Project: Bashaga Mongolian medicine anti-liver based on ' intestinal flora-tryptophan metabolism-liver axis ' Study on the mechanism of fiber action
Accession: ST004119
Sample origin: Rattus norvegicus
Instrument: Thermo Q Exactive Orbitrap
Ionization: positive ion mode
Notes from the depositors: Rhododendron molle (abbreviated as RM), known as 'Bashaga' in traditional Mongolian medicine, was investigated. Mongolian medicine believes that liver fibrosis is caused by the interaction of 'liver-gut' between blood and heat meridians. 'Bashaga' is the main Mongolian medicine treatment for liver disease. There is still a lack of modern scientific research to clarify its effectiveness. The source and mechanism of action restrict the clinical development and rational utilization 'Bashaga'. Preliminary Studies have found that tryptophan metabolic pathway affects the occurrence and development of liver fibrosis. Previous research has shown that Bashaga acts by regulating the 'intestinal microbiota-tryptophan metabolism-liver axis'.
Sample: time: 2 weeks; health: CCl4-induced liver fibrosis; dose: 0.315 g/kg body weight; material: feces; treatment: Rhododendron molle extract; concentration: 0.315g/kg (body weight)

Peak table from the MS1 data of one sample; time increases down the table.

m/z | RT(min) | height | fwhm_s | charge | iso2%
200.2526 | 12.46 | 4.4e5 | 109 | - | -
133.5301 | 12.46 | 3.9e5 | 39 | - | -
130.1673 | 12.46 | 2.6e5 | 86 | - | -
870.8687 | 12.46 | 2.4e5 | 19 | - | -
130.1540 | 12.49 | 9.1e5 | 52 | - | -
112.5199 | 12.53 | 7.2e5 | 30 | - | -
387.1986 | 12.53 | 3.0e5 | 47 | - | -
670.3637 | 12.53 | 2.8e5 | 39 | - | -
587.4085 | 12.53 | 2.6e5 | 11 | - | -
813.0782 | 12.53 | 2.6e5 | 24 | - | -
554.5502 | 12.53 | 2.2e5 | 17 | - | -
360.3258 | 12.56 | 2.0e6 | 6 | - | -
645.4115 | 12.56 | 1.5e6 | 22 | 1 | -
132.0352 | 12.56 | 6.1e5 | 43 | - | -
441.3725 | 12.56 | 5.5e5 | 13 | - | -
856.6081 | 12.56 | 3.5e5 | 9 | - | -
430.3760 | 12.56 | 3.0e5 | 28 | - | -
601.4736 | 12.56 | 2.8e5 | 22 | - | -
606.4236 | 12.56 | 2.6e5 | 17 | - | -
689.5242 | 12.56 | 2.6e5 | 30 | - | -
447.2864 | 12.60 | 1.3e6 | 9 | - | -
425.3047 | 12.60 | 7.7e5 | 11 | - | -
112.5200 | 12.60 | 6.8e5 | 21 | - | -
640.4564 | 12.60 | 3.4e5 | 15 | - | -
145.9805 | 12.60 | 2.2e5 | 24 | - | -
550.4804 | 12.63 | 6.0e5 | 11 | - | -
515.8650 | 12.63 | 5.0e5 | 11 | - | -
343.2215 | 12.63 | 4.3e5 | 13 | - | -
485.2493 | 12.63 | 3.8e5 | 17 | - | -
537.3804 | 12.63 | 3.3e5 | 11 | - | -
462.2095 | 12.63 | 2.2e5 | 13 | - | -
628.1941 | 12.67 | 1.6e6 | 7 | - | -
429.3728 | 12.67 | 9.5e5 | 24 | - | -
528.4984 | 12.67 | 8.6e5 | 13 | 1 | -
462.4626 | 12.67 | 6.5e5 | 15 | - | -
603.4972 | 12.67 | 4.8e5 | 22 | - | -
371.1013 | 12.67 | 4.7e5 | 7 | - | -
182.0178 | 12.67 | 3.3e5 | 49 | - | -
339.3449 | 12.67 | 3.1e5 | 11 | - | -
142.9912 | 12.67 | 2.9e5 | 62 | - | -
512.5034 | 12.67 | 2.7e5 | 13 | - | -
517.3708 | 12.67 | 2.6e5 | 28 | - | -
124.0871 | 12.71 | 2.4e6 | 43 | - | -
409.3463 | 12.71 | 2.3e6 | 9 | 1 | -
428.3602 | 12.71 | 8.6e5 | 11 | - | -
397.3461 | 12.71 | 6.4e5 | 13 | - | -
693.5632 | 12.71 | 6.1e5 | 24 | 1 | -
367.3358 | 12.71 | 3.9e5 | 13 | - | -
600.4140 | 12.71 | 3.7e5 | 15 | - | -
505.2975 | 12.71 | 3.5e5 | 9 | - | -
228.0074 | 12.71 | 3.3e5 | 54 | - | -
623.4638 | 12.71 | 3.0e5 | 15 | - | -
208.0207 | 12.71 | 2.7e5 | 22 | - | -
449.3389 | 12.71 | 2.7e5 | 11 | - | -
403.1941 | 12.71 | 2.5e5 | 17 | - | -
425.3776 | 12.74 | 2.8e6 | 9 | 1 | -
536.1652 | 12.74 | 1.6e6 | 17 | 1 | -
439.3184 | 12.74 | 4.6e5 | 15 | - | -
163.9904 | 12.74 | 4.4e5 | 28 | - | -
716.5501 | 12.74 | 2.8e5 | 22 | - | -
165.9909 | 12.74 | 2.7e5 | 45 | - | -
453.3341 | 12.74 | 2.7e5 | 11 | - | -
295.2628 | 12.78 | 6.5e5 | 6 | - | -
138.9953 | 12.78 | 3.1e5 | 26 | - | -
675.3183 | 12.78 | 2.3e5 | 15 | - | -
394.3008 | 12.78 | 2.2e5 | 17 | - | -
423.3616 | 12.81 | 2.4e6 | 13 | - | -
385.3460 | 12.81 | 1.4e6 | 13 | - | -
425.3392 | 12.81 | 1.1e6 | 9 | - | -
578.5113 | 12.81 | 1.0e6 | 15 | - | -
613.4796 | 12.81 | 8.2e5 | 15 | - | -
148.9934 | 12.81 | 8.1e5 | 45 | - | -
379.3355 | 12.81 | 4.2e5 | 6 | - | -
826.5935 | 12.81 | 3.1e5 | 17 | - | -
403.3568 | 12.85 | 1.1e6 | 11 | - | -
110.5220 | 12.85 | 5.5e5 | 34 | - | -
610.1833 | 12.85 | 5.0e5 | 28 | - | -
109.0227 | 12.85 | 4.3e5 | 30 | - | -
556.5295 | 12.89 | 1.7e6 | 15 | 1 | -
130.1542 | 12.89 | 1.1e6 | 34 | - | -
606.4777 | 12.92 | 2.3e6 | 9 | - | -
579.5146 | 12.92 | 4.2e5 | 15 | - | -
827.3385 | 12.92 | 4.0e5 | 11 | - | -
